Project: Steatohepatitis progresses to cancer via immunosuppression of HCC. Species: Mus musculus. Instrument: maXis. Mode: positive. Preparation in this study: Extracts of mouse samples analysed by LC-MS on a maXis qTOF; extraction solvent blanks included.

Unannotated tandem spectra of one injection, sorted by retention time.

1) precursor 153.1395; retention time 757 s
Product m/z, Relative
152.080, 11
152.117, 41
153.094, 10
153.142, 100

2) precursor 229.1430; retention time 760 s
Product m/z, Relative
126.055, 9
142.068, 11
145.953, 9
148.086, 17
150.068, 11
172.093, 15
189.111, 16
205.994, 9
229.141, 100

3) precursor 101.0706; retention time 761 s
Product m/z, Relative
98.507, 7
101.070, 100

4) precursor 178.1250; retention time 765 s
Product m/z, Relative
119.049, 8
149.078, 10
150.078, 12
178.125, 100

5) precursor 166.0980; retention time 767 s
Product m/z, Relative
120.081, 26
124.088, 65
148.092, 7
151.011, 9
166.100, 100

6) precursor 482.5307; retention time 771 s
Product m/z, Relative
85.027, 1
100.078, 1
134.883, 2
142.122, 7
155.011, 1
163.074, 1
163.112, 1
174.153, 2
254.288, 2
258.279, 1
281.234, 1
283.328, 1
298.173, 1
311.298, 5
312.291, 1
465.518, 2
480.510, 3
482.529, 100

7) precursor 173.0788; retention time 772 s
Product m/z, Relative
110.976, 6
128.109, 10
134.080, 15
145.079, 12
155.934, 7
173.080, 100

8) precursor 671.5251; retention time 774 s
Product m/z, Relative
137.045, 4
142.091, 4
207.137, 8
225.152, 4
263.165, 8
283.229, 4
307.271, 5
313.282, 4
594.557, 4
633.487, 5
653.626, 5
661.889, 4
668.483, 5
668.536, 5
669.443, 4
669.515, 23
669.605, 5
671.523, 100

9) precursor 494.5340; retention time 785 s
Product m/z, Relative
186.189, 3
235.821, 3
242.249, 4
242.294, 3
256.264, 5
264.270, 4
270.280, 8
271.283, 3
282.325, 3
349.229, 3
356.168, 3
379.358, 3
444.773, 2
478.533, 2
492.186, 2
492.476, 7
492.527, 2
494.530, 100

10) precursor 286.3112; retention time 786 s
Product m/z, Relative
85.098, 6
99.114, 9
135.053, 7
201.062, 10
230.881, 11
242.146, 7
261.897, 7
263.887, 5
265.876, 9
284.303, 11
286.313, 100

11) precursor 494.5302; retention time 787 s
Product m/z, Relative
236.251, 2
242.245, 6
242.285, 3
256.268, 2
258.274, 1
266.257, 2
270.273, 2
401.904, 2
432.192, 2
453.339, 2
453.953, 2
454.337, 1
474.366, 2
492.384, 2
492.423, 2
492.476, 3
492.517, 3
494.531, 100

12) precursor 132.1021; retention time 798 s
Product m/z, Relative
74.937, 7
86.095, 100
132.104, 69
